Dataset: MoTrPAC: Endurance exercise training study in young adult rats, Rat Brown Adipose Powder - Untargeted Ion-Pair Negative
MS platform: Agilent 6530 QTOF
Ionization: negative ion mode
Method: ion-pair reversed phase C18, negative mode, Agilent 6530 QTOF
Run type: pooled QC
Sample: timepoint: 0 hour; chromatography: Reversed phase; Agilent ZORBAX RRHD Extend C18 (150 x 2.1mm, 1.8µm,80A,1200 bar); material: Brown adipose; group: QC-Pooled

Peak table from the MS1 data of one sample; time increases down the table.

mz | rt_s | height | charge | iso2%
554.279 | 853 | 2.2e3 | - | -
485.258 | 853 | 2.1e3 | - | -
950.985 | 853 | 2.1e3 | - | -
1176.998 | 854 | 3.6e3 | - | -
1134.998 | 854 | 3.6e3 | - | -
1090.995 | 854 | 3.4e3 | - | -
1164.999 | 854 | 3.4e3 | - | -
1072.995 | 854 | 3.3e3 | - | -
1146.016 | 854 | 3.3e3 | - | -
1104.005 | 854 | 3.2e3 | - | -
1068.994 | 854 | 3.1e3 | - | -
1064.990 | 854 | 3.1e3 | - | -
1112.007 | 854 | 2.8e3 | - | -
1062.995 | 854 | 2.8e3 | - | -
942.002 | 854 | 2.0e3 | - | -
1166.640 | 855 | 7.4e3 | - | -
1037.981 | 855 | 5.8e3 | 1 | -
572.282 | 855 | 4.6e3 | 1 | -
1114.994 | 855 | 3.6e3 | - | -
1144.009 | 855 | 3.5e3 | - | -
1195.001 | 855 | 3.4e3 | 1 | -
1193.002 | 855 | 3.4e3 | - | -
1172.999 | 855 | 3.2e3 | - | -
1058.002 | 855 | 3.2e3 | 1 | -
1082.996 | 855 | 3.2e3 | - | -
1084.999 | 855 | 3.1e3 | - | -
1140.996 | 855 | 3.1e3 | 1 | 96
1188.010 | 855 | 3.1e3 | 1 | -
1028.991 | 855 | 3.1e3 | - | -
1098.998 | 855 | 3.0e3 | - | -
1052.993 | 855 | 2.9e3 | - | -
468.263 | 855 | 2.8e3 | - | -
1018.004 | 855 | 2.5e3 | - | -
1012.990 | 855 | 2.5e3 | - | -
415.333 | 855 | 2.5e3 | - | -
978.988 | 855 | 2.3e3 | - | -
962.982 | 855 | 2.0e3 | - | -
944.979 | 855 | 2.0e3 | - | -
542.294 | 855 | 2.0e3 | - | -
996.694 | 856 | 9.1e3 | - | -
1130.995 | 856 | 3.6e3 | 1 | -
1144.997 | 856 | 3.5e3 | - | -
1146.997 | 856 | 3.3e3 | - | -
1108.993 | 856 | 3.3e3 | 1 | -
992.000 | 856 | 3.3e3 | - | -
1086.994 | 856 | 3.2e3 | - | -
1118.008 | 856 | 3.1e3 | - | -
1182.998 | 856 | 3.1e3 | - | -
1128.007 | 856 | 3.0e3 | - | -
1048.994 | 856 | 2.9e3 | - | -
1012.004 | 856 | 2.9e3 | - | -
968.989 | 856 | 2.6e3 | - | -
1014.992 | 856 | 2.6e3 | - | -
1008.993 | 856 | 2.6e3 | 1 | -
1002.995 | 856 | 2.4e3 | - | -
100.931 | 856 | 2.1e3 | - | -
316.908 | 857 | 5.4e3 | - | -
434.268 | 857 | 5.2e3 | 1 | -
494.257 | 857 | 5.1e3 | - | -
952.997 | 857 | 4.7e3 | 1 | 46
992.254 | 857 | 3.7e3 | - | -
295.215 | 857 | 3.3e3 | - | -
1080.008 | 857 | 3.2e3 | - | -
1107.000 | 857 | 3.2e3 | - | -
1158.999 | 857 | 3.2e3 | - | -
1006.989 | 857 | 3.2e3 | - | -
1092.994 | 857 | 3.0e3 | 1 | -
1040.994 | 857 | 2.9e3 | - | -
994.001 | 857 | 2.9e3 | - | -
1032.992 | 857 | 2.6e3 | - | -
974.002 | 857 | 2.6e3 | - | -
998.991 | 857 | 2.3e3 | - | -
910.972 | 857 | 2.3e3 | - | -
856.125 | 857 | 2.0e3 | - | -
516.231 | 857 | 2.0e3 | - | -
1104.996 | 858 | 3.6e3 | - | -
1124.993 | 858 | 3.4e3 | - | -
1080.993 | 858 | 3.2e3 | - | -
1180.998 | 858 | 3.1e3 | - | -
1190.009 | 858 | 3.1e3 | - | -
1136.007 | 858 | 3.1e3 | - | -
1044.000 | 858 | 2.7e3 | 1 | -
1175.000 | 859 | 3.7e3 | - | -
1066.003 | 859 | 3.4e3 | - | -
1116.006 | 859 | 3.2e3 | - | -
1124.004 | 859 | 3.2e3 | - | -
1100.006 | 859 | 3.2e3 | - | -
1090.009 | 859 | 3.1e3 | - | -
1179.000 | 859 | 3.1e3 | - | -
1164.016 | 859 | 3.0e3 | - | -
1070.999 | 859 | 2.9e3 | - | -
1110.996 | 859 | 2.9e3 | - | -
998.001 | 859 | 2.8e3 | - | -
992.989 | 859 | 2.7e3 | - | -
969.998 | 859 | 2.6e3 | 1 | 92
965.999 | 859 | 2.4e3 | - | -
1077.003 | 859 | 2.2e3 | - | -
962.012 | 859 | 2.1e3 | - | -
928.990 | 859 | 2.1e3 | - | -
956.987 | 859 | 2.1e3 | - | -
456.288 | 859 | 2.1e3 | - | -
572.289 | 860 | 5.0e3 | 1 | -
484.255 | 860 | 4.8e3 | - | -
266.201 | 860 | 4.1e3 | - | -
1130.012 | 860 | 3.6e3 | - | -
1098.006 | 860 | 3.3e3 | - | -
1048.001 | 860 | 3.3e3 | 1 | 89
1108.007 | 860 | 3.2e3 | - | -
1198.012 | 860 | 3.1e3 | - | -
1112.017 | 860 | 3.0e3 | - | -
1003.997 | 860 | 3.0e3 | - | -
977.990 | 860 | 2.8e3 | - | -
1064.005 | 860 | 2.8e3 | 1 | -
988.993 | 860 | 2.3e3 | - | -
958.989 | 860 | 2.3e3 | 1 | -
927.996 | 860 | 2.1e3 | - | -
940.000 | 860 | 2.1e3 | - | -
925.990 | 860 | 2.1e3 | - | -
932.988 | 860 | 2.0e3 | - | -
376.201 | 861 | 5.1e3 | 1 | -
1180.008 | 861 | 3.9e3 | - | -
1184.999 | 861 | 3.6e3 | - | -
1192.010 | 861 | 3.5e3 | - | -
972.232 | 861 | 3.4e3 | 1 | -
1052.003 | 861 | 3.4e3 | - | -
1027.998 | 861 | 3.2e3 | - | -
1080.000 | 861 | 3.2e3 | - | -
1120.006 | 861 | 3.1e3 | - | -
1174.010 | 861 | 3.1e3 | - | -
1084.004 | 861 | 3.1e3 | - | -
1170.011 | 861 | 3.0e3 | - | -
1068.007 | 861 | 3.0e3 | - | -
1005.998 | 861 | 2.9e3 | - | -
993.988 | 861 | 2.8e3 | - | -
975.998 | 861 | 2.8e3 | - | -
1016.002 | 861 | 2.7e3 | 1 | -
945.996 | 861 | 2.6e3 | - | -
995.994 | 861 | 2.6e3 | - | -
1000.988 | 861 | 2.5e3 | 1 | -
974.996 | 861 | 2.2e3 | - | -
527.292 | 861 | 2.0e3 | - | -
744.925 | 862 | 4.2e3 | - | -
1072.005 | 862 | 3.8e3 | - | -
1154.009 | 862 | 3.4e3 | - | -
1074.005 | 862 | 3.2e3 | - | -
1070.004 | 862 | 3.2e3 | - | -
560.260 | 862 | 3.1e3 | - | -
1094.993 | 862 | 3.1e3 | 1 | -
1092.005 | 862 | 3.0e3 | - | -
1172.017 | 862 | 2.9e3 | - | -
1102.003 | 862 | 2.9e3 | - | -
989.998 | 862 | 2.6e3 | 1 | -
984.979 | 862 | 2.5e3 | - | -
961.994 | 862 | 2.3e3 | 1 | -
947.997 | 862 | 2.3e3 | - | -
951.989 | 862 | 2.3e3 | - | -
586.299 | 862 | 2.1e3 | - | -
605.034 | 863 | 5.4e3 | - | -
774.983 | 863 | 5.3e3 | - | -
538.277 | 863 | 4.8e3 | - | -
1150.011 | 863 | 3.7e3 | - | -
1056.007 | 863 | 3.6e3 | - | -
1088.003 | 863 | 3.3e3 | - | -
1132.996 | 863 | 3.0e3 | 1 | -
1042.002 | 863 | 2.9e3 | - | -
1078.003 | 863 | 2.9e3 | - | -
1110.017 | 863 | 2.8e3 | - | -
1009.998 | 863 | 2.8e3 | - | -
1036.011 | 863 | 2.7e3 | - | -
435.086 | 864 | 7.0e3 | - | -
520.060 | 864 | 6.4e3 | - | -
690.009 | 864 | 4.9e3 | - | -
307.147 | 864 | 4.6e3 | - | -
1162.008 | 864 | 3.4e3 | - | -
1138.006 | 864 | 3.2e3 | - | -
1126.006 | 864 | 3.1e3 | - | -
1158.009 | 864 | 3.1e3 | - | -
1026.001 | 864 | 3.1e3 | - | -
1194.011 | 864 | 3.1e3 | - | -
1034.002 | 864 | 3.0e3 | - | -
1032.000 | 864 | 3.0e3 | - | -
1182.012 | 864 | 2.9e3 | - | -
963.996 | 864 | 2.9e3 | - | -
955.996 | 864 | 2.9e3 | - | -
1176.011 | 864 | 2.9e3 | - | -
1021.999 | 864 | 2.8e3 | - | -
981.990 | 864 | 2.8e3 | - | -
1137.004 | 864 | 2.5e3 | - | -
1000.010 | 864 | 2.4e3 | - | -
840.192 | 864 | 2.2e3 | - | -
911.992 | 864 | 2.1e3 | - | -
440.143 | 865 | 6.1e3 | - | -
1062.000 | 865 | 3.7e3 | - | -
1168.009 | 865 | 3.5e3 | - | -
1030.003 | 865 | 3.5e3 | - | -
1166.015 | 865 | 3.2e3 | - | -
1152.009 | 865 | 3.1e3 | - | -
1046.000 | 865 | 2.9e3 | - | -
1024.001 | 865 | 2.8e3 | - | -
1018.276 | 865 | 2.7e3 | - | -
1145.008 | 865 | 2.6e3 | - | -
951.998 | 865 | 2.2e3 | - | -
943.995 | 865 | 2.1e3 | - | -
503.297 | 866 | 6.2e3 | - | -
1156.011 | 866 | 3.3e3 | - | -
1040.000 | 866 | 3.2e3 | - | -
1140.006 | 866 | 3.1e3 | - | -
1020.002 | 866 | 3.0e3 | - | -
1112.003 | 866 | 3.0e3 | - | -
566.291 | 866 | 2.5e3 | - | -
985.994 | 866 | 2.4e3 | - | -
933.997 | 866 | 2.4e3 | - | -
967.995 | 866 | 2.3e3 | - | -
919.998 | 866 | 2.3e3 | 1 | -
941.997 | 866 | 2.1e3 | - | -
891.965 | 867 | 9.9e3 | 1 | -
948.238 | 867 | 6.7e3 | 1 | -
358.191 | 867 | 6.2e3 | - | -
544.262 | 867 | 3.9e3 | - | -
1086.006 | 867 | 3.5e3 | 1 | -
1148.010 | 867 | 3.4e3 | - | -
648.309 | 867 | 2.8e3 | - | -
1186.013 | 867 | 2.7e3 | - | -
970.218 | 867 | 2.2e3 | - | -
1188.158 | 867 | 2.1e3 | - | -
503.361 | 868 | 9.2e3 | 1 | -
787.219 | 868 | 7.1e3 | 1 | -
976.944 | 868 | 6.8e3 | - | -
872.194 | 868 | 6.7e3 | 1 | -
702.246 | 868 | 6.2e3 | 1 | 18
617.272 | 868 | 6.1e3 | 1 | -
520.268 | 868 | 5.8e3 | - | -
389.294 | 868 | 5.5e3 | - | -
309.142 | 868 | 5.1e3 | - | -
957.168 | 868 | 5.0e3 | 1 | -
1042.142 | 868 | 4.3e3 | 1 | -
1127.115 | 868 | 3.9e3 | 1 | 34
379.142 | 868 | 3.4e3 | - | -
1106.005 | 868 | 3.3e3 | - | -
1196.005 | 868 | 3.1e3 | - | -
1082.007 | 868 | 3.1e3 | - | -
1060.002 | 868 | 3.0e3 | - | -
1146.005 | 868 | 2.8e3 | - | -
365.219 | 868 | 2.6e3 | - | -
796.492 | 868 | 2.5e3 | - | -
1162.996 | 868 | 2.3e3 | - | -
957.997 | 868 | 2.3e3 | - | -
1130.997 | 868 | 2.1e3 | - | -
929.988 | 868 | 2.1e3 | - | -
1061.914 | 869 | 6.0e3 | - | -
595.292 | 869 | 4.6e3 | - | -
1063.993 | 869 | 3.3e3 | 1 | -
1160.006 | 869 | 3.2e3 | - | -
949.987 | 869 | 2.4e3 | - | -
959.989 | 869 | 2.2e3 | - | -
794.921 | 870 | 5.2e3 | - | -
1146.888 | 870 | 4.4e3 | - | -
472.322 | 870 | 3.8e3 | - | -
1172.007 | 870 | 2.9e3 | - | -
1198.005 | 870 | 2.9e3 | - | -
1013.997 | 870 | 2.8e3 | - | -
1166.006 | 870 | 2.8e3 | - | -
987.999 | 870 | 2.7e3 | - | -
1037.992 | 871 | 4.4e3 | - | -
1178.012 | 871 | 3.3e3 | - | -
1184.016 | 871 | 3.1e3 | - | -
1122.988 | 871 | 3.0e3 | - | -
402.218 | 872 | 7.2e3 | - | -
291.186 | 872 | 3.0e3 | - | -
1023.994 | 872 | 2.4e3 | - | -
937.995 | 872 | 2.0e3 | - | -
388.231 | 873 | 7.3e3 | - | -
1044.293 | 873 | 6.4e3 | 1 | 22
1166.652 | 873 | 4.5e3 | - | -
328.185 | 873 | 3.5e3 | - | -
1066.275 | 873 | 2.4e3 | - | -
1143.002 | 873 | 2.2e3 | - | -
295.218 | 873 | 2.1e3 | - | -
556.267 | 873 | 2.0e3 | - | -
564.294 | 874 | 6.7e3 | - | -
489.350 | 874 | 4.3e3 | - | -
586.287 | 874 | 4.1e3 | - | -
280.147 | 874 | 3.2e3 | - | -
1008.001 | 874 | 2.7e3 | - | -
1073.997 | 874 | 2.2e3 | - | -
1035.997 | 874 | 2.1e3 | - | -
768.210 | 875 | 5.2e3 | 1 | -
974.257 | 875 | 4.0e3 | - | -
611.360 | 875 | 3.8e3 | - | -
494.311 | 875 | 3.2e3 | - | -
938.159 | 875 | 2.6e3 | - | -
283.252 | 875 | 2.6e3 | - | -
1182.007 | 875 | 2.3e3 | - | -
529.315 | 876 | 5.9e3 | - | -
853.185 | 876 | 4.3e3 | - | -
283.230 | 876 | 3.5e3 | - | -
1160.914 | 876 | 3.2e3 | - | -
573.354 | 876 | 2.5e3 | - | -
991.984 | 876 | 2.4e3 | - | -
1075.960 | 877 | 3.6e3 | 1 | -
384.210 | 877 | 2.8e3 | - | -
565.313 | 877 | 2.6e3 | 1 | -
773.179 | 877 | 2.5e3 | - | -
227.195 | 878 | 8.6e3 | - | -
745.447 | 878 | 8.4e3 | 1 | -
505.330 | 878 | 7.8e3 | 1 | -
905.985 | 878 | 7.5e3 | - | -
518.253 | 878 | 6.0e3 | - | -
279.156 | 878 | 5.5e3 | - | -
809.573 | 878 | 5.4e3 | 1 | 24
844.924 | 878 | 4.2e3 | - | -
1155.159 | 878 | 4.0e3 | 1 | -
767.425 | 878 | 3.5e3 | - | -
754.499 | 878 | 3.5e3 | - | -
688.207 | 878 | 3.1e3 | - | -
578.358 | 878 | 2.5e3 | - | -
62.986 | 878 | 2.5e3 | - | -
993.988 | 878 | 2.4e3 | - | -
527.312 | 878 | 2.4e3 | - | -
937.377 | 878 | 2.3e3 | - | -
143.986 | 878 | 2.3e3 | - | -
1022.353 | 878 | 2.1e3 | - | -
568.085 | 879 | 2.6e3 | - | -
1132.017 | 879 | 2.5e3 | - | -
551.304 | 879 | 2.4e3 | - | -
648.311 | 879 | 2.2e3 | - | -
653.063 | 879 | 2.2e3 | - | -
602.317 | 879 | 2.0e3 | - | -
557.412 | 880 | 8.6e3 | 1 | -
983.979 | 880 | 4.8e3 | - | -
374.154 | 880 | 2.7e3 | - | -
554.440 | 880 | 2.5e3 | - | -
570.309 | 880 | 2.5e3 | - | -
569.262 | 880 | 2.4e3 | - | -
826.768 | 880 | 2.3e3 | - | -
293.172 | 880 | 2.3e3 | - | -
378.221 | 881 | 9.1e3 | - | -
985.209 | 881 | 7.6e3 | 1 | 25
734.392 | 881 | 5.7e3 | - | -
990.963 | 881 | 5.2e3 | - | -
808.571 | 882 | 9.7e3 | - | -
393.161 | 882 | 9.5e3 | - | -
1000.279 | 882 | 6.9e3 | 1 | 20
731.288 | 882 | 5.9e3 | 1 | -
647.311 | 882 | 5.4e3 | - | -
567.088 | 882 | 5.3e3 | - | -
1020.305 | 882 | 4.4e3 | - | -
507.193 | 882 | 3.3e3 | - | -
1071.187 | 882 | 2.6e3 | 1 | -
1149.407 | 882 | 2.3e3 | - | -
825.536 | 883 | 3.5e3 | 1 | -
906.988 | 883 | 2.6e3 | - | -
822.591 | 883 | 2.2e3 | - | -
478.137 | 883 | 2.0e3 | - | -
555.290 | 884 | 3.0e3 | - | -
959.199 | 886 | 8.1e3 | - | -
701.291 | 886 | 5.5e3 | - | -
1044.176 | 886 | 5.4e3 | - | -
401.899 | 886 | 4.4e3 | - | -
1129.152 | 886 | 4.0e3 | - | -
485.279 | 886 | 3.9e3 | - | -
494.324 | 886 | 2.6e3 | - | -
115.918 | 886 | 2.3e3 | - | -
1038.024 | 886 | 2.2e3 | - | -
486.876 | 887 | 4.6e3 | - | -
741.809 | 887 | 4.0e3 | - | -
826.786 | 887 | 3.6e3 | - | -
894.945 | 887 | 3.5e3 | - | -
675.228 | 887 | 2.8e3 | - | -
996.740 | 887 | 2.2e3 | - | -
653.245 | 888 | 6.2e3 | - | -
765.245 | 888 | 5.4e3 | - | -
494.300 | 888 | 5.1e3 | - | -
656.831 | 888 | 4.9e3 | - | -
519.214 | 888 | 4.4e3 | - | -
489.365 | 888 | 4.2e3 | - | -
850.222 | 888 | 4.1e3 | - | -
253.217 | 888 | 3.5e3 | - | -
1046.345 | 888 | 2.7e3 | 1 | -
911.765 | 888 | 2.6e3 | - | -
935.200 | 888 | 2.3e3 | - | -
896.339 | 888 | 2.3e3 | 1 | -
714.239 | 888 | 2.2e3 | - | -
404.248 | 889 | 6.7e3 | 1 | -
557.427 | 889 | 5.5e3 | 1 | -
823.257 | 889 | 4.8e3 | - | -
629.248 | 889 | 4.0e3 | - | -
908.234 | 889 | 3.7e3 | - | -
662.333 | 889 | 3.0e3 | - | -
656.311 | 889 | 2.1e3 | - | -
561.357 | 890 | 3.0e3 | - | -
637.360 | 890 | 2.4e3 | - | -
829.297 | 890 | 2.1e3 | - | -
531.273 | 891 | 8.5e3 | 1 | -
580.190 | 891 | 5.1e3 | - | -
605.246 | 891 | 4.2e3 | - | -
535.240 | 891 | 4.0e3 | - | -
734.411 | 891 | 3.4e3 | - | -
665.167 | 891 | 3.3e3 | - | -
323.186 | 891 | 3.1e3 | - | -
